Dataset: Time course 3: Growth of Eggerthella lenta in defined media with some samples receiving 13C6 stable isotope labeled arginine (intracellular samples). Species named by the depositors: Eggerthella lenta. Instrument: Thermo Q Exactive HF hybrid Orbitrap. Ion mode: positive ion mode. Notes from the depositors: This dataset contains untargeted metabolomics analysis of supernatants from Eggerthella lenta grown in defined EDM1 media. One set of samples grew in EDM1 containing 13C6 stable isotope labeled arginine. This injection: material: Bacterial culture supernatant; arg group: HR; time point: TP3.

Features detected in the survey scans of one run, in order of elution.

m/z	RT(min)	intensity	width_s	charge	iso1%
176.144	1.86	3.9e4	4	-	-
141.954	1.87	2.9e5	19	-	-
198.177	1.87	2.8e5	7	-	-
388.254	1.87	2.6e5	6	1	27
200.237	1.87	1.3e5	3	-	-
277.860	1.87	5.1e4	15	-	-
219.048	1.87	4.6e4	6	-	-
146.955	1.87	4.2e4	7	-	-
343.212	1.87	3.6e4	3	-	-
183.984	1.88	1.2e5	4	-	-
217.098	1.89	6.4e4	8	-	-
141.990	1.89	8.9e4	19	-	-
99.948	1.89	5.8e4	5	-	-
355.877	1.89	5.6e4	10	-	-
241.228	1.89	5.3e4	16	-	-
337.121	1.89	4.5e4	20	-	-
142.004	1.90	1.7e5	22	-	-
329.316	1.90	1.5e5	23	-	-
99.969	1.90	9.9e4	5	-	-
197.168	1.90	8.9e4	12	-	-
198.196	1.90	8.3e4	8	-	-
102.055	1.90	7.9e4	12	-	-
260.186	1.90	6.4e4	6	-	-
117.960	1.90	5.7e4	8	-	-
153.102	1.90	5.4e4	28	-	-
181.015	1.90	5.4e4	20	-	-
71.972	1.90	4.5e4	15	-	-
314.014	1.90	4.5e4	9	-	-
198.237	1.90	3.9e4	7	-	-
144.987	1.91	2.5e5	4	-	-
196.180	1.91	2.3e5	23	-	-
141.927	1.91	7.9e4	14	-	-
146.987	1.91	7.3e4	11	-	-
214.130	1.91	6.2e4	6	-	-
313.144	1.91	4.4e4	8	-	-
213.197	1.91	4.4e4	4	-	-
184.540	1.91	4.3e4	13	-	-
137.998	1.91	3.7e4	5	-	-
145.105	1.91	3.6e4	3	-	-
394.353	1.92	4.0e4	7	-	-
432.281	1.93	1.9e5	5	-	-
183.985	1.93	1.4e5	7	-	-
214.977	1.93	7.5e4	4	-	-
331.916	1.93	6.2e4	15	-	-
105.070	1.93	4.7e4	10	-	-
176.144	1.93	4.0e4	5	-	-
371.316	1.93	3.5e4	11	-	-
158.165	1.94	2.5e5	38	-	-
219.048	1.94	7.8e4	7	-	-
196.221	1.94	7.5e4	33	-	-
208.154	1.94	6.3e4	10	-	-
221.994	1.94	6.1e4	5	-	-
449.814	1.94	5.0e4	7	-	-
145.014	1.94	4.3e4	24	-	-
336.803	1.94	4.0e4	6	-	-
230.248	1.95	2.6e5	3	-	-
96.961	1.95	1.8e5	19	-	-
227.175	1.95	1.4e5	9	-	-
214.119	1.95	1.0e5	3	-	-
228.008	1.95	6.3e4	44	-	-
190.123	1.95	5.4e4	46	-	-
212.165	1.95	5.3e4	7	-	-
237.232	1.95	4.9e4	9	-	-
178.990	1.95	4.3e4	5	-	-
161.973	1.95	4.2e4	14	-	-
132.115	1.95	3.8e4	8	-	-
74.094	1.96	2.2e5	10	-	-
144.976	1.97	1.3e5	18	-	-
476.307	1.97	1.2e5	6	-	-
146.973	1.97	6.5e4	7	-	-
178.035	1.98	4.0e4	3	-	-
181.170	1.98	4.0e4	2	-	-
214.064	1.99	1.4e5	4	-	-
141.971	1.99	6.5e4	7	-	-
233.122	1.99	6.0e4	25	-	-
143.118	1.99	5.5e4	55	-	-
214.205	1.99	5.0e4	14	-	-
126.103	1.99	3.8e4	10	-	-
74.094	2.00	2.2e5	9	-	-
183.001	2.00	6.5e4	10	-	-
169.076	2.01	7.5e4	4	-	-
145.105	2.01	4.1e4	4	-	-
198.196	2.02	1.0e5	6	-	-
196.154	2.02	1.0e5	17	-	-
183.030	2.02	8.1e4	14	-	-
194.118	2.02	5.1e4	8	-	-
241.228	2.02	4.5e4	14	-	-
110.020	2.03	5.4e5	19	-	-
214.109	2.03	3.1e5	17	-	-
125.071	2.03	2.2e5	45	-	-
363.790	2.03	1.2e5	7	-	-
242.011	2.03	6.5e4	2	-	-
338.342	2.03	6.0e4	6	-	-
165.139	2.03	5.9e4	17	-	-
196.118	2.03	5.6e4	13	-	-
94.065	2.03	5.6e4	16	-	-
156.150	2.03	5.4e4	12	-	-
117.110	2.03	4.2e4	17	-	-
227.220	2.03	3.9e4	7	-	-
285.290	2.03	3.6e4	3	-	-
112.956	2.04	3.3e5	13	-	-
176.960	2.04	2.9e5	7	-	-
111.020	2.04	2.6e5	50	-	-
276.897	2.04	1.9e5	7	-	-
297.917	2.04	1.4e5	7	-	-
232.137	2.04	1.3e5	5	-	-
200.979	2.04	1.1e5	6	-	-
520.334	2.04	1.1e5	5	-	-
198.979	2.04	9.5e4	6	-	-
214.126	2.04	7.1e4	4	-	-
99.969	2.04	6.2e4	14	-	-
99.948	2.04	6.0e4	25	-	-
170.129	2.04	5.1e4	85	-	-
157.952	2.04	4.5e4	4	-	-
509.721	2.04	4.3e4	8	-	-
142.986	2.04	4.0e4	6	-	-
342.925	2.04	3.8e4	5	-	-
214.148	2.05	3.1e5	23	-	-
214.067	2.05	1.9e5	8	-	-
301.914	2.05	1.1e5	8	-	-
153.139	2.05	6.1e4	9	-	-
131.163	2.06	7.1e4	14	-	-
198.177	2.07	2.6e5	5	-	-
218.091	2.07	4.7e4	5	-	-
449.815	2.07	4.5e4	3	-	-
214.031	2.07	2.7e5	7	-	-
258.886	2.07	1.9e5	9	-	-
404.816	2.07	1.3e5	10	-	-
275.877	2.07	1.3e5	5	-	-
156.954	2.07	8.0e4	6	-	-
153.983	2.07	6.8e4	6	-	-
141.991	2.07	6.6e4	6	-	-
234.115	2.07	5.5e4	15	-	-
201.976	2.09	3.8e5	7	-	-
130.967	2.09	3.2e5	8	-	-
197.980	2.09	2.4e5	7	-	-
316.903	2.09	1.9e5	7	-	-
203.971	2.09	1.6e5	6	-	-
241.003	2.09	1.4e5	8	-	-
160.949	2.09	7.3e4	6	-	-
146.987	2.09	5.4e4	7	-	-
184.540	2.09	4.0e4	15	-	-
139.993	2.09	4.0e4	4	-	-
80.050	2.09	3.5e4	10	-	-
196.162	2.10	2.6e5	25	-	-
99.014	2.10	9.9e4	3	-	-
159.973	2.10	5.2e4	7	-	-
298.916	2.10	5.2e4	7	-	-
302.269	2.12	1.4e5	8	-	-
214.053	2.12	6.0e4	6	-	-
213.975	2.12	4.9e4	9	-	-
111.055	2.12	4.9e4	21	-	-
99.014	2.13	8.2e4	7	-	-
187.981	2.13	7.7e4	20	-	-
87.004	2.13	6.5e4	15	-	-
183.003	2.13	5.8e4	5	-	-
277.860	2.13	4.3e4	6	-	-
148.098	2.13	4.2e4	20	-	-
60.045	2.14	5.5e5	92	-	-
110.020	2.14	5.3e5	10	-	-
145.097	2.14	5.0e5	6	-	-
214.029	2.14	2.0e5	6	-	-
74.094	2.14	2.0e5	4	-	-
128.118	2.14	1.9e5	113	-	-
86.060	2.14	1.9e5	9	-	-
134.081	2.14	1.3e5	5	-	-
182.969	2.14	6.5e4	13	-	-
564.360	2.14	5.5e4	8	-	-
214.205	2.14	4.8e4	15	-	-
130.050	2.14	4.4e4	23	-	-
481.725	2.14	3.9e4	6	-	-
142.004	2.15	1.6e5	9	-	-
183.962	2.15	4.8e4	18	-	-
137.108	2.15	4.8e4	26	-	-
198.177	2.16	2.9e5	29	-	-
208.181	2.16	2.5e5	102	1	16
141.954	2.16	2.4e5	4	-	-
274.274	2.16	2.4e5	4	-	-
85.076	2.16	2.1e5	11	-	-
214.116	2.16	1.2e5	8	-	-
106.086	2.16	7.4e4	6	-	-
140.967	2.16	6.1e4	7	-	-
449.814	2.16	5.5e4	29	-	-
179.064	2.16	5.2e4	27	-	-
154.134	2.16	4.6e4	53	-	-
432.823	2.16	4.3e4	13	-	-
137.998	2.16	3.9e4	4	-	-
304.902	2.16	3.8e4	12	-	-
182.022	2.16	3.6e4	11	-	-
156.139	2.16	3.5e4	5	-	-
434.822	2.17	5.6e4	16	-	-
99.092	2.17	4.8e4	15	-	-
355.877	2.17	3.8e4	3	-	-
183.985	2.18	1.3e5	11	-	-
286.212	2.18	1.1e5	7	-	-
99.969	2.18	8.0e4	9	-	-
211.180	2.18	4.8e4	24	-	-
215.035	2.18	4.4e4	4	-	-
286.274	2.18	3.9e4	5	-	-
357.824	2.18	3.7e4	9	-	-
